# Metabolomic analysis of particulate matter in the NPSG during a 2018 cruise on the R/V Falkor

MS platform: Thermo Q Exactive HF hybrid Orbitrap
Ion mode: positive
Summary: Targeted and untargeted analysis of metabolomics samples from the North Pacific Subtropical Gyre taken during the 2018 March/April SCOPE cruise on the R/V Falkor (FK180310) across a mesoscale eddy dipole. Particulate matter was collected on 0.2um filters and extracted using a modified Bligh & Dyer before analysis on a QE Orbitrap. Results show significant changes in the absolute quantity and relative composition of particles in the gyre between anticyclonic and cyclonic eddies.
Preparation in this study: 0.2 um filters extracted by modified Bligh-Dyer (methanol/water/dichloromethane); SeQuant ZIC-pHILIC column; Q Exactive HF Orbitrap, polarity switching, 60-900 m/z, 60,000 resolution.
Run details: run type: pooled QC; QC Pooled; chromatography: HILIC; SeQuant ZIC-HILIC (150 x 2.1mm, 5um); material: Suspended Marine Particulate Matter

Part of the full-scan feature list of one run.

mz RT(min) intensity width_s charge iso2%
664.058 9.09 1.6e5 26 - -
713.568 9.09 1.5e5 18 - -
397.045 9.09 1.4e5 45 - -
313.546 9.09 1.3e5 26 - -
184.968 9.09 9.6e4 66 - -
360.507 9.09 7.6e4 14 - -
555.555 9.09 7.3e4 17 - -
234.041 9.09 6.7e4 45 - -
579.559 9.09 6.1e4 15 - -
869.080 9.09 5.8e4 24 - -
578.562 9.09 5.5e4 10 - -
763.021 9.09 5.2e4 32 - -
606.561 9.09 4.5e4 5 - -
605.563 9.09 4.5e4 9 - -
156.978 9.10 2.5e5 69 - -
232.044 9.10 1.1e5 54 - -
181.986 9.12 2.4e5 70 - -
344.041 9.12 2.3e5 51 - -
103.051 9.12 1.9e5 53 - -
115.123 9.12 1.5e5 13 - -
368.496 9.12 5.3e4 23 - -
439.014 9.12 4.5e4 13 - -
144.004 9.12 4.4e4 17 - -
391.284 9.12 4.1e4 15 - -
99.092 9.12 3.9e4 17 - -
359.509 9.13 6.9e4 37 - -
216.021 9.13 4.8e4 26 - -
239.164 9.13 3.7e4 9 - -
175.108 9.15 8.5e4 13 - -
200.002 9.15 5.7e4 42 - -
227.419 9.15 3.9e4 16 - -
299.909 9.15 3.6e4 7 - -
228.160 9.16 4.1e4 17 - -
247.167 9.16 3.8e4 6 - -
195.069 9.18 1.5e5 14 - -
130.980 9.18 4.3e4 21 - -
327.964 9.18 4.2e4 15 - -
172.007 9.19 1.8e5 73 - -
714.030 9.19 7.6e4 25 - -
167.958 9.19 5.9e4 55 - -
174.004 9.19 4.9e4 31 - -
241.107 9.19 4.8e4 8 - -
255.123 9.19 4.6e4 20 - -
598.023 9.19 4.0e4 7 - -
90.092 9.21 1.3e5 17 - -
191.074 9.21 7.3e4 16 - -
341.009 9.21 5.2e4 22 - -
269.125 9.22 1.9e5 9 - -
220.118 9.22 4.2e4 7 - -
100.113 9.24 8.9e4 36 - -
332.207 9.24 4.0e4 7 - -
120.066 9.25 6.4e4 29 - -
128.983 9.25 5.3e4 48 - -
149.117 9.25 4.6e4 20 - -
138.103 9.25 4.3e4 7 - -
217.963 9.27 1.1e5 68 - -
183.161 9.27 6.4e4 23 - -
301.165 9.27 4.2e4 5 - -
302.160 9.27 3.5e4 6 - -
168.954 9.28 1.7e5 69 - -
170.958 9.30 1.4e5 52 - -
171.994 9.30 7.7e4 61 - -
165.961 9.30 7.1e4 54 - -
181.999 9.30 4.7e4 8 - -
264.144 9.30 4.5e4 15 - -
101.108 9.31 2.3e5 13 - -
130.098 9.31 1.3e5 48 - -
184.145 9.31 1.1e5 10 - -
176.992 9.31 7.6e4 56 - -
133.968 9.31 5.3e4 11 - -
201.011 9.31 4.9e4 30 - -
214.144 9.31 4.6e4 14 - -
391.284 9.31 4.3e4 6 - -
367.497 9.33 6.6e4 8 - -
168.961 9.36 2.4e5 40 - -
170.010 9.36 2.2e5 71 - -
121.068 9.36 2.2e5 6 - -
181.069 9.36 1.9e5 14 - -
252.904 9.36 1.2e5 22 - -
263.933 9.36 8.2e4 23 - -
267.927 9.36 7.7e4 24 - -
157.939 9.36 5.2e4 22 - -
360.507 9.36 4.8e4 10 - -
174.011 9.36 4.7e4 20 - -
113.071 9.36 3.8e4 10 - -
290.930 9.38 1.6e5 29 - -
201.123 9.38 8.7e4 8 - -
140.107 9.38 6.9e4 58 - -
162.076 9.38 6.5e4 27 - -
134.118 9.38 5.9e4 9 - -
216.021 9.38 5.5e4 12 - -
60.058 9.38 5.2e4 43 - -
290.269 9.38 4.0e4 10 - -
174.995 9.39 2.1e5 66 - -
265.930 9.39 1.3e5 24 - -
295.928 9.39 1.0e5 25 - -
301.906 9.39 9.6e4 30 - -
128.118 9.39 7.5e4 59 - -
95.049 9.39 6.4e4 11 - -
303.903 9.39 6.3e4 32 - -
